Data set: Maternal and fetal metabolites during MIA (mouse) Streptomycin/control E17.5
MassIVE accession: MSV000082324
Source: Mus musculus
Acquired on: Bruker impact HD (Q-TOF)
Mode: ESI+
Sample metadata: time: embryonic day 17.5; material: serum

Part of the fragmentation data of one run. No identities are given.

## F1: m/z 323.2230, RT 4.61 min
{"masses": [323.224, 303.156, 281.932, 277.177, 268.164, 232.952, 222.116, 221.120, 194.135, 193.125, 179.066, 178.956, 175.121, 164.986, 161.909, 161.092, 157.106, 131.087, 129.052, 115.959, 102.029, 85.028],
 "heights": [52, 15, 14, 29, 15, 16, 36, 100, 16, 14, 12, 14, 29, 13, 14, 12, 18, 12, 18, 12, 16, 65]}

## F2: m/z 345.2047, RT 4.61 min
{"masses": [345.201, 343.281, 339.878, 327.186, 320.992, 298.928, 297.105, 273.003, 271.003, 262.113, 239.130, 238.882, 221.880, 221.853, 212.973, 200.965, 184.958, 184.080, 166.907],
 "heights": [100, 12, 7, 8, 12, 8, 10, 5, 12, 9, 12, 10, 11, 11, 6, 6, 6, 7, 8]}

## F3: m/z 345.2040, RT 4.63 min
{"masses": [345.207, 343.267, 343.160, 316.892, 305.176, 300.912, 297.965, 286.903, 285.874, 284.929, 282.995, 275.091, 272.159, 261.899, 228.059, 221.912, 220.820, 209.838, 166.051, 109.100, 83.020, 79.003],
 "heights": [100, 10, 8, 12, 14, 9, 8, 12, 14, 10, 8, 12, 8, 12, 10, 10, 11, 10, 9, 11, 10, 10]}

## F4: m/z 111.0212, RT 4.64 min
{"masses": [109.140, 109.021, 108.017, 106.016, 105.877, 105.012, 101.035, 101.011, 100.015, 99.015, 98.010, 97.011, 96.011, 91.010, 88.075, 88.024, 88.005, 87.004],
 "heights": [7, 70, 13, 94, 5, 12, 10, 19, 54, 40, 17, 100, 45, 15, 23, 20, 96, 34]}

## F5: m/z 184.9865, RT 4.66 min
{"masses": [181.979, 181.949, 181.018, 179.983, 179.959, 169.996, 162.006, 161.971, 161.095, 150.051, 145.937, 144.991, 144.940, 143.997, 143.961, 140.999, 127.074, 125.974, 118.967, 117.981, 116.972, 114.985],
 "heights": [17, 13, 18, 100, 20, 26, 21, 89, 8, 10, 19, 9, 16, 13, 34, 10, 12, 12, 10, 42, 13, 12]}

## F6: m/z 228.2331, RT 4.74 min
{"masses": [228.233, 205.967, 204.968, 203.949, 195.148, 186.111, 181.954, 177.916, 175.041, 170.982, 168.066, 163.964, 162.974, 156.889, 149.016, 142.964, 142.034, 119.975, 119.000, 118.963, 117.958, 98.975],
 "heights": [100, 6, 14, 7, 8, 13, 7, 6, 3, 6, 6, 7, 14, 5, 6, 7, 6, 5, 6, 9, 5, 7]}

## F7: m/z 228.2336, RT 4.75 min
{"masses": [228.232, 206.998, 204.964, 203.971, 200.998, 188.984, 186.960, 186.938, 183.024, 182.990, 176.039, 163.947, 157.937, 156.978, 150.952, 145.947, 145.920, 140.987, 131.996, 131.959, 128.982, 95.084],
 "heights": [100, 7, 7, 8, 5, 5, 20, 5, 8, 6, 5, 6, 6, 4, 5, 4, 4, 6, 4, 6, 5, 5]}

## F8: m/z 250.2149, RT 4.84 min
{"masses": [250.216, 245.971, 235.128, 234.938, 222.928, 193.912, 185.025, 168.993, 165.921, 125.063, 100.992],
 "heights": [100, 14, 15, 11, 12, 6, 7, 20, 6, 7, 8]}

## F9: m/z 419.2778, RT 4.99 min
{"masses": [419.274, 397.326, 390.119, 388.271, 385.175, 367.194, 366.928, 346.902, 344.805, 331.869, 313.002, 306.853, 273.002, 243.970, 239.872, 217.202, 217.039, 210.972, 182.999, 158.012, 140.070, 129.090],
 "heights": [100, 4, 5, 4, 4, 10, 7, 4, 4, 5, 4, 4, 5, 4, 5, 4, 4, 4, 3, 5, 4, 11]}

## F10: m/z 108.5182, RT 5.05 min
{"masses": [99.003, 98.017, 97.008, 96.004, 87.004],
 "heights": [31, 51, 83, 66, 100]}

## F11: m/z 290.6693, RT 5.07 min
{"masses": [289.167, 282.161, 277.997, 270.966, 269.795, 268.987, 266.982, 259.921, 249.255, 240.093, 229.239, 215.003, 198.976, 195.974, 184.075, 159.006, 149.009, 145.969, 140.066, 138.910, 131.009, 105.113],
 "heights": [58, 47, 36, 80, 60, 56, 71, 36, 71, 24, 33, 60, 49, 73, 100, 78, 51, 40, 47, 51, 80, 82]}

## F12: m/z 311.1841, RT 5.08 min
{"masses": [309.160, 309.132, 308.664, 307.164, 302.183, 300.901, 299.789, 291.172, 278.002, 274.039, 273.005, 269.013, 268.267, 267.276, 265.147, 258.024, 256.003, 240.098, 237.991, 216.979, 199.944, 184.071],
 "heights": [33, 30, 55, 56, 35, 40, 34, 100, 30, 30, 43, 42, 50, 33, 36, 37, 77, 33, 41, 43, 50, 79]}

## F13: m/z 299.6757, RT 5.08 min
{"masses": [299.673, 291.173, 290.820, 287.006, 283.168, 282.169, 281.317, 267.277, 244.958, 244.029, 231.994, 228.976, 220.138, 217.871, 216.980, 213.095, 184.077, 180.964, 178.048, 136.935, 124.992, 104.106],
 "heights": [100, 39, 12, 11, 12, 15, 11, 11, 12, 12, 11, 21, 16, 11, 18, 11, 34, 15, 15, 19, 18, 14]}

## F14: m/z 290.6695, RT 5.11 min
{"masses": [289.131, 282.083, 276.039, 267.265, 256.003, 255.001, 249.107, 240.011, 235.036, 233.892, 233.192, 231.951, 228.982, 190.964, 184.068, 169.044, 163.975, 158.044, 154.944, 131.004, 130.027, 83.089],
 "heights": [68, 51, 66, 54, 100, 85, 54, 66, 66, 54, 59, 76, 93, 76, 61, 80, 68, 66, 80, 59, 51, 63]}

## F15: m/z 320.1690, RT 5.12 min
{"masses": [316.341, 309.167, 308.669, 300.156, 299.683, 299.032, 296.041, 291.160, 290.885, 272.976, 258.039, 256.002, 248.176, 244.033, 192.958, 184.074, 178.053, 169.046, 147.115, 127.886, 104.106, 86.092],
 "heights": [21, 36, 23, 21, 100, 26, 24, 70, 29, 20, 24, 20, 22, 20, 28, 62, 31, 20, 21, 20, 25, 20]}

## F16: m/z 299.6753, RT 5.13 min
{"masses": [296.223, 296.062, 293.057, 291.168, 288.092, 282.163, 265.136, 263.778, 254.976, 246.905, 228.987, 228.896, 212.959, 202.155, 190.962, 184.085, 172.952, 167.029, 158.041, 124.997, 100.999, 80.947],
 "heights": [24, 28, 30, 100, 25, 46, 22, 24, 22, 24, 24, 24, 28, 23, 26, 46, 46, 51, 27, 28, 29, 21]}

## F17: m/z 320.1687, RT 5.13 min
{"masses": [320.166, 314.079, 309.159, 300.175, 299.679, 292.168, 291.176, 291.022, 290.976, 290.896, 288.195, 277.182, 240.100, 216.982, 210.898, 192.918, 184.073, 180.955, 178.051, 106.067, 104.109, 85.099],
 "heights": [32, 36, 54, 89, 82, 34, 100, 46, 28, 40, 31, 28, 44, 51, 29, 39, 74, 73, 60, 44, 29, 36]}

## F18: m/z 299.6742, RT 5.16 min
{"masses": [299.677, 298.134, 293.178, 291.171, 290.904, 282.285, 282.159, 281.862, 274.926, 258.904, 256.913, 255.212, 254.871, 252.914, 242.991, 240.099, 233.900, 199.169, 163.020, 127.114, 104.107, 95.082],
 "heights": [100, 7, 7, 66, 6, 12, 8, 7, 9, 7, 10, 6, 8, 6, 8, 10, 18, 6, 6, 8, 6, 8]}

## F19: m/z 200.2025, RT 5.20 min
{"masses": [200.206, 182.196, 177.052, 176.973, 169.998, 155.974, 153.956, 146.963, 135.947, 109.103, 105.933],
 "heights": [100, 6, 12, 10, 9, 8, 10, 8, 13, 6, 11]}

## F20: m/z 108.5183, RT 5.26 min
{"masses": [98.014, 96.010, 86.999, 79.074],
 "heights": [69, 100, 38, 13]}

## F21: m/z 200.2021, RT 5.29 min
{"masses": [200.203, 192.913, 181.094, 156.985, 155.972, 141.019, 98.095, 97.969, 97.100, 84.077, 83.085],
 "heights": [100, 4, 5, 6, 6, 7, 7, 7, 4, 5, 8]}

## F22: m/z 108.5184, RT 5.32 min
{"masses": [107.013, 98.014, 94.023, 87.008],
 "heights": [52, 100, 89, 100]}

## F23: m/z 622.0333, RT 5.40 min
{"masses": [622.033, 575.815, 557.985, 551.599, 529.206, 529.026, 522.422, 509.973, 498.891, 480.459, 475.983, 455.979, 436.164, 433.728, 431.821, 408.847, 352.896, 333.176, 325.041, 209.943, 184.077, 170.924],
 "heights": [100, 7, 9, 10, 10, 8, 9, 7, 11, 7, 8, 8, 8, 7, 8, 7, 9, 12, 7, 11, 8, 8]}

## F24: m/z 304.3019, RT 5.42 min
{"masses": [304.300, 300.979, 297.106, 294.912, 291.680, 284.852, 282.967, 277.871, 270.149, 247.208, 244.900, 213.160, 207.016, 193.915, 193.008, 191.178, 184.071, 176.892, 162.007, 148.012, 119.087, 80.050],
 "heights": [100, 14, 9, 12, 12, 6, 8, 7, 9, 7, 7, 7, 9, 9, 8, 8, 14, 7, 7, 15, 8, 10]}

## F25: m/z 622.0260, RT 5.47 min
{"masses": [622.029, 619.367, 604.532, 599.570, 597.772, 576.061, 569.673, 569.276, 559.910, 555.630, 552.797, 551.933, 501.986, 476.308, 412.997, 388.743, 329.960, 322.728, 289.948, 246.911, 240.965, 225.931],
 "heights": [100, 11, 6, 5, 6, 6, 7, 7, 6, 5, 7, 10, 5, 5, 7, 7, 6, 7, 6, 5, 6, 6]}

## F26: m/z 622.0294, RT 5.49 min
{"masses": [622.033, 620.356, 619.366, 619.058, 595.841, 563.192, 542.191, 540.980, 540.011, 538.960, 519.053, 485.990, 476.445, 469.567, 446.798, 378.992, 374.356, 362.836, 340.890, 306.774, 291.944, 186.063],
 "heights": [100, 11, 17, 8, 7, 9, 9, 9, 18, 8, 8, 9, 8, 9, 7, 7, 10, 7, 7, 7, 11, 9]}

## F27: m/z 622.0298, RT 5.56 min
{"masses": [622.029, 619.465, 619.391, 618.043, 562.772, 539.992, 527.288, 520.780, 478.016, 477.775, 426.105, 413.975, 393.962, 359.237, 338.732, 323.135, 292.877, 288.180, 243.948, 227.156, 211.099, 83.022],
 "heights": [100, 22, 12, 10, 9, 9, 8, 7, 8, 8, 7, 8, 7, 7, 7, 7, 9, 7, 7, 8, 8, 7]}

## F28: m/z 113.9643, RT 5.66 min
{"masses": [113.968, 103.009, 100.946, 100.009, 99.007, 93.956, 90.948],
 "heights": [65, 32, 27, 28, 100, 31, 58]}

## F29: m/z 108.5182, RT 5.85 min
{"masses": [105.012, 98.015, 96.011, 95.013, 87.006],
 "heights": [66, 50, 100, 74, 60]}

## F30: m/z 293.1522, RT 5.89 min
{"masses": [293.153, 291.255, 291.230, 264.109, 264.091, 263.100, 251.181, 245.964, 240.899, 239.210, 223.141, 196.922, 195.910, 192.910, 184.888, 184.077, 161.056, 148.898, 144.050, 143.046, 102.964, 98.978],
 "heights": [22, 9, 8, 10, 9, 34, 6, 6, 4, 7, 12, 5, 4, 6, 6, 5, 34, 5, 27, 100, 6, 5]}

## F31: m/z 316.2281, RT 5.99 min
{"masses": [310.866, 305.142, 303.196, 297.828, 292.921, 279.224, 274.861, 273.872, 272.299, 253.850, 252.865, 245.099, 243.101, 239.097, 224.914, 213.932, 193.930, 190.055, 165.163, 155.042, 109.100],
 "heights": [51, 57, 40, 69, 86, 69, 60, 49, 71, 63, 71, 49, 63, 100, 54, 69, 71, 66, 86, 57, 63]}

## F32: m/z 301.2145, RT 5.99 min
{"masses": [301.218, 299.314, 283.285, 283.163, 282.292, 273.293, 272.291, 269.920, 254.281, 247.171, 245.074, 230.938, 219.134, 207.140, 189.128, 155.973, 153.169, 149.034, 143.089, 138.140, 119.972, 115.963],
 "heights": [100, 13, 16, 10, 11, 10, 56, 11, 14, 10, 11, 9, 9, 9, 10, 9, 9, 15, 10, 12, 14, 9]}

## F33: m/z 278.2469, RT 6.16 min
{"masses": [278.246, 270.953, 263.235, 253.905, 253.863, 225.048, 214.154, 213.755, 210.921, 204.096, 196.992, 196.002, 192.920, 163.148, 151.196, 151.124, 149.024, 109.106, 95.087, 81.069, 79.050],
 "heights": [100, 7, 8, 4, 4, 5, 11, 4, 5, 4, 7, 6, 8, 5, 3, 8, 4, 5, 5, 4, 6]}

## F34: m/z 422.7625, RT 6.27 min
{"masses": [421.016, 419.264, 385.202, 380.271, 379.774, 368.207, 367.192, 367.148, 365.883, 365.294, 361.870, 350.814, 337.168, 296.031, 295.171, 294.969, 290.345, 279.826, 277.130, 269.073, 163.008, 159.013],
 "heights": [11, 14, 10, 11, 10, 13, 100, 11, 14, 14, 10, 17, 26, 11, 11, 12, 11, 14, 16, 12, 11, 16]}

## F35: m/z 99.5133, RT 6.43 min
{"masses": [97.031, 97.010, 96.008, 88.007, 87.004],
 "heights": [13, 100, 16, 22, 31]}

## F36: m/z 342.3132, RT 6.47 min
{"masses": [303.254, 302.257, 301.751, 301.251, 283.281, 282.280, 282.239, 265.249, 247.241, 200.068, 184.164, 149.129, 139.151, 135.116, 123.119, 113.131, 111.119, 100.079, 97.104, 95.085, 85.101, 81.071],
 "heights": [4, 3, 9, 17, 16, 100, 7, 12, 5, 2, 3, 5, 3, 3, 7, 2, 4, 4, 4, 4, 3, 3]}

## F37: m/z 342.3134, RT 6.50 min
{"masses": [310.255, 301.759, 301.252, 283.279, 282.281, 265.255, 247.241, 212.197, 198.185, 170.157, 163.150, 137.134, 135.121, 128.107, 121.102, 114.091, 111.117, 111.080, 97.102, 97.065, 95.087, 83.086],
 "heights": [4, 10, 29, 27, 100, 9, 5, 3, 3, 3, 4, 3, 3, 3, 4, 6, 4, 5, 8, 6, 4, 3]}

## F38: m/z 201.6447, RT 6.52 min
{"masses": [199.094, 190.172, 190.135, 188.237, 188.138, 188.115, 188.059, 187.843, 187.143, 187.027, 184.058, 181.133, 179.132, 178.819, 170.122, 166.058, 159.028, 155.972, 114.971],
 "heights": [20, 9, 32, 12, 82, 22, 18, 15, 23, 15, 15, 26, 100, 23, 20, 17, 13, 16, 9]}

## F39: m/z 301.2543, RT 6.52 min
{"masses": [301.256, 297.935, 284.286, 282.279, 282.250, 279.065, 277.904, 264.266, 258.137, 239.070, 235.899, 235.854, 216.087, 161.117, 160.006, 134.095, 133.102, 123.079, 117.960, 95.087, 83.088],
 "heights": [100, 11, 8, 71, 31, 11, 14, 10, 14, 18, 22, 21, 14, 8, 16, 16, 8, 16, 33, 20, 17]}

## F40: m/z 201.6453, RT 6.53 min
{"masses": [199.137, 197.136, 190.138, 181.904, 179.142, 179.126, 179.041, 178.815, 177.957, 170.117, 166.059, 160.956, 160.074, 159.967, 156.902, 142.062, 137.963, 131.937, 129.951],
 "heights": [49, 24, 100, 12, 41, 26, 31, 14, 38, 52, 29, 38, 42, 26, 61, 33, 25, 19, 51]}

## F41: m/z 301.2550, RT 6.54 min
{"masses": [299.253, 286.294, 283.276, 282.278, 282.205, 274.925, 263.080, 212.882, 205.886, 190.142, 179.128, 163.147, 128.105, 126.953, 117.948, 100.074, 97.101],
 "heights": [16, 32, 29, 100, 17, 20, 22, 17, 16, 27, 18, 25, 17, 27, 21, 25, 18]}

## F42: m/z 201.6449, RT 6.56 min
{"masses": [196.805, 194.048, 190.137, 188.891, 188.136, 188.092, 187.909, 186.938, 181.127, 179.128, 178.987, 178.957, 176.968, 162.915, 161.120, 159.948, 156.985, 135.990, 114.942, 113.942],
 "heights": [60, 41, 100, 31, 74, 34, 19, 26, 49, 57, 24, 24, 49, 29, 34, 44, 38, 25, 34, 25]}

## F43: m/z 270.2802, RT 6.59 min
{"masses": [270.283, 263.932, 245.884, 231.105, 229.238, 228.230, 214.865, 214.221, 149.023, 135.121, 129.130, 120.048, 111.119, 111.081, 102.085, 95.085, 80.950],
 "heights": [100, 4, 3, 4, 20, 39, 7, 6, 5, 7, 9, 5, 3, 5, 9, 6, 5]}

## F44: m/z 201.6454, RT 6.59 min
{"masses": [200.129, 188.060, 185.011, 184.948, 179.129, 177.956, 158.964, 156.981, 155.973, 153.960, 128.041, 125.962, 117.982, 117.960],
 "heights": [93, 77, 67, 100, 90, 77, 77, 60, 97, 77, 77, 40, 67, 77]}

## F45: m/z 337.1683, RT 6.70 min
{"masses": [337.167, 335.208, 334.153, 319.098, 310.845, 253.165, 243.056, 211.009, 203.000, 195.069, 191.004, 189.006, 187.030, 181.020, 177.021, 171.034, 170.994, 169.018, 163.005, 157.019, 155.006, 140.985],
 "heights": [100, 8, 7, 7, 9, 8, 8, 10, 11, 14, 10, 23, 7, 7, 6, 11, 8, 12, 9, 12, 13, 18]}

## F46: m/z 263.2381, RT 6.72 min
{"masses": [261.148, 259.124, 245.225, 245.205, 217.892, 199.893, 193.161, 165.164, 154.131, 138.131, 133.101, 123.117, 119.079, 109.101, 107.088, 97.100, 96.085, 95.083, 93.068, 88.984, 79.052],
 "heights": [60, 31, 57, 64, 28, 28, 31, 52, 29, 41, 67, 74, 41, 100, 40, 48, 40, 38, 33, 57, 53]}

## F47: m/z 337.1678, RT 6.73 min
{"masses": [337.168, 335.165, 239.059, 225.044, 211.021, 203.020, 201.012, 199.031, 193.055, 189.007, 188.969, 186.989, 185.012, 181.057, 176.998, 174.990, 171.007, 169.016, 167.005, 155.021, 144.999, 143.007],
 "heights": [100, 10, 11, 11, 7, 13, 10, 9, 10, 29, 7, 6, 7, 13, 7, 13, 7, 12, 9, 6, 10, 7]}

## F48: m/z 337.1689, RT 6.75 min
{"masses": [337.166, 335.153, 272.853, 267.095, 239.059, 231.068, 229.041, 209.091, 203.027, 203.009, 199.026, 191.007, 189.004, 186.988, 184.985, 176.991, 174.991, 171.033, 169.015, 153.000, 143.001, 140.985],
 "heights": [100, 12, 7, 11, 7, 7, 12, 6, 9, 6, 15, 7, 14, 8, 6, 6, 10, 6, 12, 6, 13, 12]}

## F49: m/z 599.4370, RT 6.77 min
{"masses": [599.441, 569.734, 556.960, 542.975, 500.177, 493.164, 404.083, 378.881, 378.242, 361.226, 360.217, 356.223, 355.214, 347.032, 346.151, 338.214, 337.286, 337.207, 319.192, 299.143, 287.898, 222.069],
 "heights": [11, 4, 2, 3, 3, 4, 2, 2, 2, 3, 4, 9, 12, 2, 2, 15, 3, 100, 15, 2, 2, 2]}

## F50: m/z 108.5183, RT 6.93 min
{"masses": [106.016, 103.955, 97.009, 96.013, 86.996, 86.001],
 "heights": [47, 46, 49, 100, 68, 31]}

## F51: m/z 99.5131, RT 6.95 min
{"masses": [97.014, 88.007, 87.006, 74.938],
 "heights": [41, 100, 28, 36]}

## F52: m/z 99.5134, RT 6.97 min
{"masses": [99.514, 97.010, 90.670, 89.956, 86.506],
 "heights": [100, 43, 12, 10, 11]}

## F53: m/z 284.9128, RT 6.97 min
{"masses": [283.271, 281.848, 279.900, 269.954, 263.891, 261.892, 260.871, 259.892, 246.849, 241.829, 238.876, 228.889, 220.909, 219.925, 219.876, 218.910, 210.888, 190.877, 144.975, 121.973, 116.971, 115.964],
 "heights": [47, 31, 35, 41, 50, 100, 38, 60, 24, 26, 35, 24, 30, 24, 31, 27, 33, 33, 28, 24, 57, 34]}

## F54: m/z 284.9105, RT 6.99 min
{"masses": [281.893, 280.902, 280.241, 279.910, 261.892, 259.892, 238.877, 236.952, 235.888, 230.872, 228.895, 225.878, 214.917, 208.885, 204.869, 190.873, 163.902, 148.008, 129.145, 118.965, 111.121, 81.073],
 "heights": [54, 64, 36, 77, 40, 45, 100, 38, 35, 58, 55, 42, 46, 77, 33, 51, 45, 33, 40, 33, 42, 53]}

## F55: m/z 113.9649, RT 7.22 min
{"masses": [113.963, 111.012, 108.961, 108.020, 99.008, 93.958, 89.955],
 "heights": [63, 54, 31, 100, 96, 20, 35]}

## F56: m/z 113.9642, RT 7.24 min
{"masses": [113.965, 112.007, 102.948, 100.005, 99.006, 90.003],
 "heights": [29, 32, 24, 22, 100, 40]}

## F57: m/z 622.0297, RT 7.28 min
{"masses": [622.030, 620.335, 619.425, 619.367, 618.530, 601.680, 562.563, 540.023, 475.997, 455.758, 442.749, 356.821, 349.242, 339.017, 331.963, 324.939, 291.013, 288.876, 267.210, 245.932, 165.007, 89.063],
 "heights": [100, 9, 8, 23, 9, 8, 9, 8, 10, 8, 8, 10, 8, 9, 9, 8, 15, 8, 8, 7, 10, 12]}

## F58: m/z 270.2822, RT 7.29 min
{"masses": [270.284, 213.881, 187.983, 185.040, 171.949, 85.106],
 "heights": [100, 7, 11, 10, 9, 17]}

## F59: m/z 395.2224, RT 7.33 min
{"masses": [395.228, 374.205, 373.209, 372.203, 369.193, 368.211, 367.200, 353.289, 350.194, 349.191, 332.195, 331.173, 313.174, 309.168, 203.018, 189.007, 187.010, 184.990, 177.005, 174.989, 145.018, 116.972],
 "heights": [19, 49, 21, 100, 30, 24, 96, 28, 18, 56, 17, 61, 22, 18, 18, 25, 17, 21, 21, 29, 17, 22]}

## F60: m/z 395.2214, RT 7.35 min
{"masses": [395.222, 373.209, 372.205, 369.197, 367.196, 351.183, 349.192, 333.174, 331.223, 331.177, 203.021, 191.026, 189.007, 178.992, 177.010, 176.970, 174.990, 173.010, 155.014, 144.996, 141.021, 85.020],
 "heights": [20, 21, 100, 19, 83, 17, 44, 14, 20, 32, 16, 18, 44, 14, 34, 16, 62, 19, 13, 19, 13, 14]}
